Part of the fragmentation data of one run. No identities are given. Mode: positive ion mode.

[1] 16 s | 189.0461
Peak m/z|Abundance %
83.009|50
84.010|3
84.081|4
85.007|8
85.024|14
86.992|3
87.022|3
100.035|4
101.019|100
102.020|9
103.017|13
111.015|19
113.012|2
118.046|3
119.029|70
120.030|6
121.026|8
129.014|36
130.015|4
131.012|5
137.040|21
139.038|3
143.041|6
147.024|27
148.026|3
149.020|3
161.051|4
165.035|5

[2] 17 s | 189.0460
Peak m/z|Abundance %
68.982|3
83.009|48
84.010|4
84.081|4
85.007|5
85.025|16
86.993|3
98.986|3
100.035|5
101.019|100
102.020|9
103.017|13
111.014|21
113.011|3
119.030|60
120.030|8
121.027|7
129.014|30
130.014|3
131.011|3
137.040|26
139.038|3
143.040|4
147.024|23
148.026|2
149.021|3
161.050|3
165.035|5

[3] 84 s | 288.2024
Peak m/z|Abundance %
84.083|8
86.098|13
116.048|5
120.078|12
130.086|5
131.079|4
143.116|6
144.044|5
147.110|5
148.040|6
162.053|100
173.129|6
175.119|6
183.108|5
242.012|26

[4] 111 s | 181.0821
Peak m/z|Abundance %
77.040|39
95.049|10
97.970|14
105.033|100
106.037|13
108.048|5
116.050|5
123.042|7
123.078|5

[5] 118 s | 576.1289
Peak m/z|Abundance %
105.032|9
174.022|39
175.025|5
180.064|11
192.033|50
193.036|9
210.043|37
218.011|94
219.018|11
228.055|22
236.022|93
237.027|12
254.033|83
255.038|9
272.044|16
309.091|20
327.100|45
328.107|11
340.046|5
345.113|18
353.083|13
358.059|10
371.091|14
397.071|100
398.073|25
415.080|92
416.084|20
417.080|6

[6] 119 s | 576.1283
Peak m/z|Abundance %
105.033|13
174.022|36
175.024|5
180.064|7
192.032|46
193.034|5
210.043|35
218.012|81
219.014|8
228.053|12
236.023|100
237.025|8
254.033|80
255.037|5
272.042|8
309.089|17
327.100|34
328.102|7
340.047|5
345.114|18
346.114|4
353.080|15
358.059|11
371.090|11
397.070|98
398.074|21
415.081|71
416.084|16

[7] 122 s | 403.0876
Peak m/z|Abundance %
84.082|6
86.099|7
105.032|39
107.047|12
123.077|11
130.087|6
134.058|9
141.014|7
147.043|6
147.115|9
158.090|7
162.055|57
163.057|7
176.060|6
178.014|9
190.051|8
196.028|5
204.064|7
208.059|10
223.092|11
224.028|100
224.090|6
225.032|12
225.107|10
230.043|12
254.033|7
295.104|16
383.073|7

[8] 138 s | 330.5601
Peak m/z|Abundance %
134.059|4
144.043|5
162.054|100
163.058|8
164.065|2
174.024|5
184.007|5
190.050|2
192.033|3
200.000|4
202.017|15
206.012|4
208.060|4
210.043|5
218.012|3
220.027|13
224.023|3
236.024|3
238.038|7
246.006|23
247.011|3
256.049|3
264.018|21
265.020|2
268.190|3
282.027|19

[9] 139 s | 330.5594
Peak m/z|Abundance %
84.081|2
134.059|4
144.044|7
162.054|100
163.057|9
174.021|4
184.006|4
190.049|5
192.031|5
200.003|5
202.016|14
206.012|4
208.060|4
210.043|3
218.011|4
220.026|9
224.020|3
236.022|4
238.039|6
246.006|26
247.011|2
254.033|3
256.050|4
264.017|20
265.021|2
268.190|3
282.028|20

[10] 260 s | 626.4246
Peak m/z|Abundance %
86.097|2
120.080|3
185.126|2
216.135|3
229.154|2
298.212|4
466.232|2
476.997|3
478.992|4
513.339|2
540.007|3
541.012|10
542.014|2
559.026|3
608.414|3
622.029|4
623.032|100
624.034|22
626.423|8

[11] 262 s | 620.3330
Peak m/z|Abundance %
125.991|4
206.118|11
250.107|19
269.934|4
277.191|8
287.948|4
289.942|5
290.928|4
309.952|3
331.955|10
333.949|4
351.959|7
353.954|4
363.190|7
373.965|4
391.186|4
393.971|19
413.978|14
415.972|14
454.268|7
455.989|17
457.984|6
472.279|6
475.996|19
477.990|35
540.006|100
541.008|13
558.016|27

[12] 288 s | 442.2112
Peak m/z|Abundance %
117.033|9
121.101|6
123.040|6
135.080|17
137.058|50
138.064|5
145.027|64
145.103|7
146.031|9
149.058|14
175.039|5
175.113|6
177.054|100
178.057|9
189.126|8
255.120|6
265.085|5
307.092|5
308.070|24
319.062|7
323.089|9
325.107|14
351.086|54
352.090|11
353.247|7
371.256|10
422.155|5
439.186|10

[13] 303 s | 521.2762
Peak m/z|Abundance %
86.097|9
120.080|9
130.064|8
144.080|13
148.004|70
158.082|17
169.134|12
171.093|13
172.075|8
181.097|8
197.107|27
197.126|32
199.086|21
200.144|27
215.117|46
227.154|32
279.169|16
284.176|9
328.201|35
329.201|8
361.248|14
397.270|25
447.293|65
448.298|18
486.263|56
487.265|8
504.277|20
519.314|100

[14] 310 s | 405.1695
Peak m/z|Abundance %
93.069|11
95.085|11
121.100|11
125.934|12
133.102|16
135.117|13
145.101|16
147.117|26
157.101|24
161.133|14
163.111|12
171.115|13
173.132|16
177.126|16
183.118|13
213.163|15
259.167|11
323.197|91
324.201|33
335.237|16
341.206|92
342.208|14
353.248|100
354.253|19
369.244|13
371.259|57
403.294|13
405.171|15

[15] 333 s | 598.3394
Peak m/z|Abundance %
146.059|4
162.054|100
163.058|11
190.049|40
191.053|6
208.060|52
209.064|7
355.263|5
457.256|3

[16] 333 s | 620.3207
Peak m/z|Abundance %
230.042|86
231.046|10
269.937|5
274.935|4
287.950|4
289.946|5
290.927|4
291.943|3
309.952|3
331.954|12
351.958|8
353.957|5
373.963|3
393.969|23
413.267|10
413.978|14
415.972|10
455.989|20
457.982|6
475.994|20
477.990|41
478.981|4
540.008|100
541.009|12
558.019|30
559.022|5
618.303|6
620.320|56

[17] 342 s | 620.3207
Peak m/z|Abundance %
230.042|22
287.947|5
289.945|6
290.929|4
291.941|3
292.921|4
311.949|3
329.959|4
331.955|12
351.961|8
353.953|4
373.970|3
391.976|3
393.971|22
395.967|4
411.980|4
413.978|12
415.973|14
455.987|17
457.984|6
475.993|23
477.990|35
478.989|5
540.007|100
541.012|11
558.018|33
618.303|5
620.320|17

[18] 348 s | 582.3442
Peak m/z|Abundance %
128.050|5
146.060|100
147.063|12
162.054|10
174.054|54
175.058|6
190.049|3
192.065|59
193.068|7
208.062|4
337.251|3
355.264|6

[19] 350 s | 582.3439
Peak m/z|Abundance %
95.085|5
109.101|6
123.041|8
127.085|10
128.048|6
137.058|6
146.060|100
147.063|16
147.119|5
155.081|12
162.055|33
174.055|67
175.058|9
190.050|13
192.066|67
193.069|10
197.078|5
199.148|6
208.059|19
209.076|7
242.111|6
255.120|6
323.175|7
335.223|7
355.264|34
356.263|7
377.153|6
579.360|5

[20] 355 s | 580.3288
Peak m/z|Abundance %
123.040|6
123.081|4
128.048|9
133.102|6
146.059|100
147.063|12
147.115|5
159.118|9
161.132|4
162.054|58
163.059|11
174.055|58
175.056|7
190.049|29
192.065|71
193.068|7
199.148|5
208.060|34
209.073|5
245.154|5
255.113|5
271.182|12
272.183|8
273.188|6
337.254|8
355.262|57
356.269|16
357.274|5

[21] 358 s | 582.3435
Peak m/z|Abundance %
123.040|3
128.047|3
146.059|100
147.063|10
159.118|2
161.133|2
162.054|24
163.057|3
174.055|53
175.057|7
190.050|8
192.065|60
193.069|8
208.061|13
337.254|3
355.263|10
356.263|2
357.272|3
579.353|3

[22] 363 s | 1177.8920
Peak m/z|Abundance %
339.269|9
340.272|2
357.280|100
358.283|38
359.286|5
375.290|26
376.294|7
393.301|3
767.585|4
768.589|2
785.596|20
786.599|11
787.603|3

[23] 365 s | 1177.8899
Peak m/z|Abundance %
339.269|6
357.280|100
358.283|26
359.286|3
375.290|18
376.293|5
767.585|3
785.595|12
786.599|6

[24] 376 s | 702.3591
Peak m/z|Abundance %
123.041|8
123.081|5
137.057|7
179.067|3
181.083|8
183.066|3
193.084|5
197.078|5
209.084|4
251.128|3
271.119|3
281.093|5
309.136|3
329.161|7
335.135|5
339.139|3
369.183|4
371.211|3
391.206|3
391.246|6
421.151|3
464.177|5
539.321|10
541.320|3
644.014|7
699.374|3
699.430|3
702.360|100

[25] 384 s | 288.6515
Peak m/z|Abundance %
81.068|7
86.095|7
95.085|10
98.984|7
102.091|8
118.982|5
124.999|19
140.983|9
142.998|6
148.974|6
156.995|6
157.015|8
163.109|5
168.980|5
184.074|47
185.077|7
206.927|9
214.939|7
218.060|5
231.927|12
233.081|100
234.086|7
237.992|20
240.102|7
256.005|17
272.995|12

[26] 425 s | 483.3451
Peak m/z|Abundance %
95.086|4
123.042|9
137.058|5
139.073|3
149.095|3
159.114|3
169.087|3
179.106|3
181.080|4
193.084|4
209.078|4
223.096|4
237.107|4
253.103|3
277.140|3
295.146|6
310.309|5
317.240|3
341.303|23
342.311|5
419.258|4
440.208|3
445.230|5
463.282|3
480.276|3
481.225|4
481.329|15
483.345|100

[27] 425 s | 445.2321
Peak m/z|Abundance %
105.067|3
119.083|4
123.041|12
137.054|3
138.064|3
149.095|100
150.098|8
151.075|11
189.131|3
193.083|3
197.076|4
223.095|3
235.131|3
239.097|3
295.161|14
296.166|5
443.306|5
443.338|4
445.233|47

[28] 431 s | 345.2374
Peak m/z|Abundance %
123.041|28
165.051|15
197.078|11
317.179|21
335.198|16
345.236|100

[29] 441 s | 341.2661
Peak m/z|Abundance %
137.093|3
183.063|3
339.144|3
339.185|3
341.266|100

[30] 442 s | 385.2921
Peak m/z|Abundance %
95.045|4
95.086|3
109.100|3
123.040|10
137.056|5
147.117|3
183.062|7
191.107|3
195.097|3
197.078|4
237.112|3
255.120|8
343.218|4
383.194|5
385.292|100

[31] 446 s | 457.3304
Peak m/z|Abundance %
121.102|5
123.041|10
123.114|4
133.103|4
137.057|10
147.118|4
149.095|6
161.096|3
165.054|4
165.090|30
177.085|5
179.103|4
181.088|5
195.102|4
197.077|5
198.080|3
209.079|5
223.093|4
237.107|3
253.104|5
255.121|6
267.118|4
269.134|4
295.157|4
325.167|3
455.316|3
455.349|4
457.328|100

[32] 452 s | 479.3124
Peak m/z|Abundance %
121.064|4
123.039|6
137.055|4
140.066|2
165.048|5
179.064|3
180.075|4
181.048|2
181.082|6
183.063|2
187.035|6
193.081|3
195.101|3
211.092|3
237.107|4
251.126|3
253.100|3
295.153|3
306.276|3
309.129|3
315.232|4
327.191|12
395.256|10
396.257|3
461.305|3
477.239|7
477.310|2
479.314|100

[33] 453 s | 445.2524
Peak m/z|Abundance %
90.977|11
121.063|5
123.041|16
123.078|3
125.019|3
137.057|7
137.096|3
149.095|8
151.071|4
179.066|4
179.105|4
181.082|6
197.077|9
209.079|8
223.097|4
237.110|6
237.144|3
255.121|7
271.114|3
283.114|4
295.155|6
325.206|4
369.176|4
377.264|100
378.270|30
443.230|5
443.329|22
445.250|4

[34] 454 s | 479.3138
Peak m/z|Abundance %
109.104|3
123.042|19
123.116|4
137.058|17
163.070|4
177.090|5
179.065|4
181.083|9
183.065|5
187.039|5
191.106|4
197.077|11
205.083|3
223.091|4
235.129|5
237.106|7
239.089|4
251.122|4
253.105|4
255.120|17
265.137|5
327.196|5
329.157|5
349.157|3
419.316|4
477.276|7
477.326|5
479.313|100

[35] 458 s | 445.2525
Peak m/z|Abundance %
90.976|17
121.063|7
123.040|32
140.068|9
149.097|6
151.075|6
163.072|6
164.076|6
165.051|5
177.092|5
181.083|6
193.082|5
195.100|8
197.077|16
209.082|6
221.116|10
223.092|9
237.138|5
253.136|6
255.120|11
295.147|7
311.149|6
325.211|9
377.265|100
378.265|20
389.297|7
443.225|9
443.333|22

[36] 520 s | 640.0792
Peak m/z|Abundance %
95.086|6
123.041|22
167.033|8
180.110|7
181.084|7
184.890|7
193.078|7
195.095|7
197.075|9
207.097|9
209.078|19
211.100|10
237.108|13
249.105|7
251.121|6
263.124|8
267.117|7
271.108|6
283.260|8
307.155|9
323.143|7
329.151|8
343.176|6
351.195|6
569.323|7
637.312|11
637.380|12
640.078|100

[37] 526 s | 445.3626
Peak m/z|Abundance %
123.039|7
165.089|5
181.081|7
184.888|6
195.101|4
197.074|6
223.094|7
235.124|3
237.107|5
237.144|6
255.120|12
389.318|3
391.199|3
443.341|11
445.361|100

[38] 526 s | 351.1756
Peak m/z|Abundance %
80.950|6
123.040|12
163.068|7
165.049|6
179.063|9
209.076|8
221.076|7
221.113|7
263.123|9
291.124|5
291.227|7
293.128|10
349.183|100
349.233|6
351.173|12

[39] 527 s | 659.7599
Peak m/z|Abundance %
89.058|5
123.040|8
165.054|3
184.885|8
195.097|5
197.074|5
205.080|3
209.076|9
211.095|3
237.108|4
252.082|3
252.872|8
255.118|8
269.134|3
281.138|3
295.146|5
320.865|6
329.158|6
353.178|4
355.168|3
656.428|6
657.361|4
657.405|4
657.449|4
657.494|5
657.740|3
658.242|3
659.757|100

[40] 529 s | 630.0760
Peak m/z|Abundance %
123.040|29
137.057|8
165.088|8
179.103|7
193.082|6
195.099|5
197.075|15
209.077|8
237.110|5
255.121|7
267.122|5
295.149|6
297.130|5
307.161|7
309.129|5
319.220|5
325.155|7
329.149|8
331.099|36
332.104|8
343.100|12
627.380|7
627.459|8
627.716|10
628.060|6
628.329|5
628.376|7
630.074|100

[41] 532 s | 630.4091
Peak m/z|Abundance %
123.039|14
123.079|5
137.057|8
177.085|4
181.082|10
193.078|5
195.098|9
197.076|11
209.077|8
223.094|5
226.948|6
253.101|4
255.115|6
267.117|5
279.154|5
296.148|4
312.147|5
325.161|4
329.155|5
331.101|15
343.098|7
627.462|6
627.632|5
627.716|4
628.400|4
628.644|15
628.894|13
630.409|100

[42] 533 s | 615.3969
Peak m/z|Abundance %
123.039|35
137.056|8
151.071|7
165.050|8
179.064|7
181.081|10
193.078|5
195.096|13
197.076|7
223.095|7
237.106|9
238.109|6
251.127|5
253.105|8
255.116|5
269.132|5
293.131|7
307.147|5
313.155|6
325.166|5
329.156|10
409.217|6
612.410|9
612.907|6
613.337|15
613.427|7
613.712|6
615.398|100

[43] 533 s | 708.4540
Peak m/z|Abundance %
89.059|3
123.040|4
133.082|2
137.054|2
139.069|2
177.089|2
181.078|3
193.084|3
209.073|2
221.116|2
223.091|3
223.130|2
226.951|2
237.143|2
251.125|2
255.120|2
265.098|2
267.118|2
271.112|2
293.172|2
327.177|2
329.152|2
345.149|2
577.349|2
705.437|5
706.460|2
706.786|2
708.457|100

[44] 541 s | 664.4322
Peak m/z|Abundance %
123.040|10
137.055|7
179.065|4
179.102|4
181.081|8
193.081|6
195.095|4
197.077|4
219.098|4
235.092|4
237.110|6
249.104|4
252.875|4
255.112|6
267.118|5
309.165|3
311.294|4
329.157|3
341.149|4
403.184|3
459.213|4
620.068|3
661.417|4
661.510|4
662.420|3
662.460|4
662.505|4
664.431|100

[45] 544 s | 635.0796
Peak m/z|Abundance %
123.039|7
164.078|3
195.096|4
197.073|8
221.112|4
226.875|3
226.951|4
237.106|4
255.117|7
283.260|5
285.126|5
294.864|5
295.152|3
329.155|3
337.165|4
347.288|3
357.157|4
375.182|4
445.369|4
631.896|10
632.147|18
632.401|9
632.646|10
633.151|10
633.270|3
633.329|4
633.458|10
635.079|100

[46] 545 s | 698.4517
Peak m/z|Abundance %
89.060|2
123.040|5
137.055|5
158.960|3
179.066|2
181.078|4
195.097|3
197.076|4
211.093|2
221.114|3
223.091|2
226.949|5
237.106|2
251.122|2
255.117|3
265.140|2
267.120|2
269.135|2
277.173|2
295.149|3
311.143|2
337.159|2
338.213|2
351.172|2
379.176|2
695.455|3
695.768|4
698.452|100

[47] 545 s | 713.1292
Peak m/z|Abundance %
89.057|2
123.040|5
133.085|3
137.054|2
147.098|2
158.961|2
177.087|2
181.083|3
193.080|4
209.077|3
237.108|3
251.119|2
255.121|2
267.111|3
271.151|2
310.924|3
325.156|2
327.140|4
369.187|2
389.303|2
427.230|2
697.423|2
710.448|3
711.256|4
711.319|3
711.365|2
711.417|4
713.128|100

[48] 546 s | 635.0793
Peak m/z|Abundance %
123.045|8
137.055|7
158.961|6
181.080|8
193.082|7
195.097|5
197.075|16
223.091|5
226.875|8
226.950|12
267.115|7
271.112|7
283.261|7
294.863|9
323.146|6
329.158|11
357.151|6
362.852|5
620.889|7
621.140|6
621.386|5
632.144|8
632.403|10
633.149|10
633.351|6
633.427|10
633.467|6
635.079|100

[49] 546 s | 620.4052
Peak m/z|Abundance %
123.040|7
209.075|4
223.089|4
237.110|4
269.935|5
289.939|7
290.922|4
291.932|5
331.951|9
349.964|4
351.956|9
353.953|4
371.960|4
373.956|4
391.970|5
393.965|26
413.971|15
415.965|11
455.983|18
457.977|7
475.989|20
477.985|36
478.982|9
540.001|100
541.003|13
558.012|32
617.470|7
620.403|56

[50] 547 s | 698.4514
Peak m/z|Abundance %
123.040|4
132.986|2
137.057|3
139.073|2
158.962|2
181.081|2
191.123|2
193.081|3
195.062|2
195.096|3
197.074|3
226.949|6
235.129|2
237.108|3
251.120|3
253.105|3
295.148|2
305.131|2
311.143|3
313.160|2
365.179|2
430.835|2
469.280|2
639.383|2
679.666|3
695.390|2
695.436|2
698.451|100

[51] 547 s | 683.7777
Peak m/z|Abundance %
123.039|6
137.057|3
179.069|2
181.083|2
184.889|2
193.083|2
195.097|2
197.074|3
200.951|2
221.115|3
226.950|2
237.109|2
251.126|3
255.117|2
263.121|2
295.119|3
311.143|2
323.141|2
329.152|2
341.151|2
349.179|2
680.744|2
681.096|4
681.318|2
681.420|2
681.744|2
682.017|2
683.778|100

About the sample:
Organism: Mus musculus
Instrument: maXis
Study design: Fecal metabolomics of mice to study how APE1 protects the digestive tract from DNA damage initiated by bacterial infection. Mouse groups (wild type, heterozygous, and other genotypes) were sampled at several weeks.
Preparation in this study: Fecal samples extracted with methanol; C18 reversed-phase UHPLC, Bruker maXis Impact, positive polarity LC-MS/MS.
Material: feces
Method: C18 RP-UHPLC, positive mode, maXis Impact
Extract: methanol
Title: SEED Mouse Fecal
